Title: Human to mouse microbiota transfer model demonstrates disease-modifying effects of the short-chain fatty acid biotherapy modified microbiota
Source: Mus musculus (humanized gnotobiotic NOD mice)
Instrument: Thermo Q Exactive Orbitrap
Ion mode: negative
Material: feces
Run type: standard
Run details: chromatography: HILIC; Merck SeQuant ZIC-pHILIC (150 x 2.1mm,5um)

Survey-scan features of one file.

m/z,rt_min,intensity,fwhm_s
121.0386,5.47,1.5e5,10
123.0334,5.47,1.0e5,17
132.0564,5.47,9.0e4,8
136.0515,5.47,5.7e4,8
451.3608,5.47,3.9e4,8
742.5006,5.47,3.5e4,12
121.0412,5.48,1.3e5,16
222.9148,5.50,1.3e5,77
291.8953,5.50,4.6e4,36
215.0924,5.50,3.4e4,16
257.2391,5.50,3.0e4,13
107.0362,5.53,1.5e5,6
328.8782,5.53,1.0e5,73
140.9192,5.53,5.8e4,47
124.0515,5.53,3.7e4,8
413.4219,5.53,3.4e4,12
185.1546,5.53,3.2e4,5
147.0667,5.53,3.1e4,54
121.0119,5.55,8.8e4,6
562.7978,5.55,4.9e4,69
96.0090,5.55,4.6e4,23
185.6076,5.55,3.1e4,6
193.0508,5.55,2.9e4,20
402.8718,5.56,3.0e4,10
229.9351,5.58,4.8e4,75
169.9285,5.58,3.1e4,17
840.6967,5.58,2.9e4,20
101.9807,5.59,8.7e4,34
173.0468,5.59,6.7e4,12
375.8683,5.59,2.9e4,17
131.0712,5.61,1.3e5,28
145.9706,5.61,5.9e4,27
185.9709,5.61,3.4e4,26
355.8725,5.63,4.8e4,19
347.8854,5.64,1.1e5,22
367.8814,5.64,7.0e4,26
243.0660,5.66,5.9e4,26
408.8538,5.66,3.9e4,30
394.8513,5.67,8.1e4,53
91.0159,5.67,5.6e4,20
320.8963,5.67,4.2e4,14
734.7332,5.67,3.2e4,23
628.7688,5.69,5.8e4,71
91.0115,5.69,5.6e4,30
150.0672,5.69,3.9e4,4
546.8228,5.70,1.1e5,71
93.0262,5.70,4.4e4,28
125.0607,5.70,4.4e4,20
282.9110,5.70,3.0e4,7
824.7225,5.72,5.1e4,27
335.8996,5.72,4.8e4,42
718.7587,5.72,4.0e4,63
91.0399,5.74,3.0e4,42
180.0665,5.75,1.3e5,99
93.0012,5.75,1.2e5,21
325.0830,5.75,1.0e5,28
146.0609,5.75,1.0e5,21
169.0507,5.75,5.0e4,18
612.7957,5.77,1.3e5,70
130.0661,5.77,7.5e4,28
286.8904,5.77,6.1e4,77
306.8970,5.77,3.3e4,49
417.9748,5.78,7.6e4,53
352.8630,5.78,6.4e4,26
483.9457,5.78,5.2e4,60
173.0922,5.78,4.7e4,38
606.7826,5.78,4.1e4,30
107.9340,5.78,3.1e4,56
91.0320,5.80,6.3e4,19
434.8436,5.80,5.6e4,21
652.7878,5.80,4.7e4,19
204.0870,5.80,4.6e4,13
123.0451,5.80,3.9e4,25
250.9395,5.81,4.4e4,42
260.9287,5.81,3.0e4,24
312.0111,5.83,8.8e4,78
91.0267,5.83,6.0e4,20
242.0776,5.83,3.9e4,32
366.8436,5.83,3.2e4,49
136.0822,5.83,3.0e4,26
184.9600,5.85,3.0e4,6
185.0452,5.85,2.9e4,16
107.0361,5.86,1.7e5,6
145.0513,5.86,8.9e4,7
91.0297,5.86,8.6e4,20
500.8203,5.86,8.3e4,67
138.0671,5.86,4.0e4,22
150.0671,5.86,3.9e4,7
372.8776,5.86,3.8e4,55
432.8150,5.86,3.6e4,28
130.0410,5.86,3.6e4,11
211.1138,5.86,3.3e4,15
188.9480,5.86,2.9e4,16
284.0504,5.88,9.5e4,35
174.0689,5.88,7.9e4,27
290.0828,5.88,6.5e4,25
269.2121,5.88,3.9e4,27
395.8545,5.88,3.6e4,46
267.1347,5.88,3.1e4,11
291.9273,5.88,3.0e4,44
377.9828,5.89,9.0e4,68
173.0876,5.89,8.3e4,23
173.1006,5.89,6.5e4,12
397.1975,5.89,5.7e4,22
458.8281,5.89,4.2e4,36
125.0243,5.89,3.0e4,12
154.0144,5.91,1.5e5,42
372.0626,5.91,3.9e4,45
456.8611,5.91,3.1e4,38
204.1606,5.92,1.2e5,7
456.8332,5.92,1.0e5,71
138.9876,5.92,3.5e4,13
329.8831,5.92,3.1e4,55
204.1441,5.94,1.6e5,44
102.0559,5.94,5.5e4,26
228.9570,5.94,4.3e4,76
109.0293,5.94,3.9e4,25
295.9071,5.94,3.7e4,51
249.1499,5.94,3.6e4,17
146.9795,5.94,3.1e4,56
417.2413,5.95,7.8e4,23
134.0361,5.95,3.7e4,21
123.9886,5.95,3.5e4,68
207.0859,5.95,3.4e4,31
173.0595,5.97,7.5e4,9
273.9168,5.97,6.8e4,69
419.8734,5.97,5.7e4,46
460.0158,5.97,4.3e4,27
269.1241,5.97,4.3e4,24
416.0520,5.97,3.9e4,9
392.8544,5.97,3.2e4,62
438.0345,5.97,3.2e4,10
379.8808,5.99,6.3e4,69
605.9974,5.99,4.6e4,36
288.1064,5.99,4.2e4,20
212.8349,5.99,3.6e4,35
271.0994,5.99,3.6e4,15
336.8988,5.99,3.4e4,43
590.8128,6.00,4.4e4,53
485.8470,6.00,3.6e4,58
204.0981,6.02,1.3e5,11
260.9290,6.02,3.2e4,34
185.6075,6.02,3.1e4,27
243.1009,6.03,4.5e4,46
367.8814,6.03,4.4e4,7
354.0519,6.03,4.1e4,24
195.0297,6.03,3.1e4,32
85.9994,6.05,5.6e4,36
214.8329,6.06,3.8e4,37
269.0456,6.06,3.0e4,38
451.2951,6.06,2.9e4,21
204.0925,6.08,1.4e5,24
262.0830,6.08,2.9e4,30
401.8705,6.10,4.4e4,48
484.8498,6.11,1.1e5,69
132.0565,6.11,8.3e4,4
131.0354,6.11,5.3e4,8
136.0515,6.11,4.9e4,36
118.0410,6.11,4.3e4,8
248.9730,6.11,3.7e4,23
522.0165,6.11,3.6e4,41
124.0514,6.11,3.3e4,14
158.9248,6.14,3.8e4,31
606.7830,6.14,3.2e4,30
85.0294,6.17,3.5e4,10
207.9448,6.19,8.7e4,76
185.9633,6.19,4.0e4,73
288.8965,6.21,4.9e4,10
246.9423,6.21,3.4e4,38
611.9540,6.21,3.2e4,16
249.0912,6.22,3.0e4,40
495.3234,6.28,2.9e4,39
271.0609,6.30,4.6e4,43
313.9090,6.31,6.9e4,65
246.8978,6.31,5.9e4,69
386.2372,6.31,4.7e4,64
501.8195,6.31,3.9e4,13
135.9708,6.33,9.0e4,45
162.0197,6.33,3.1e4,23
230.9362,6.33,3.0e4,54
107.0362,6.36,1.0e5,5
381.2026,6.36,6.7e4,105
134.0360,6.36,3.3e4,23
282.9110,6.36,2.9e4,30
292.1917,6.38,5.6e4,83
762.4773,6.38,4.0e4,11
204.1603,6.39,8.7e4,14
108.0454,6.41,1.2e5,32
121.0449,6.42,4.8e4,11
198.9543,6.42,3.9e4,31
348.8825,6.42,3.5e4,63
160.9113,6.44,2.9e4,18
386.1816,6.46,3.3e4,53
327.1810,6.47,3.0e4,68
85.0293,6.49,2.9e4,8
121.0379,6.50,5.3e4,8
110.0358,6.50,4.0e4,9
95.9801,6.52,1.1e5,82
534.2552,6.52,4.4e4,43
121.0171,6.52,3.8e4,15
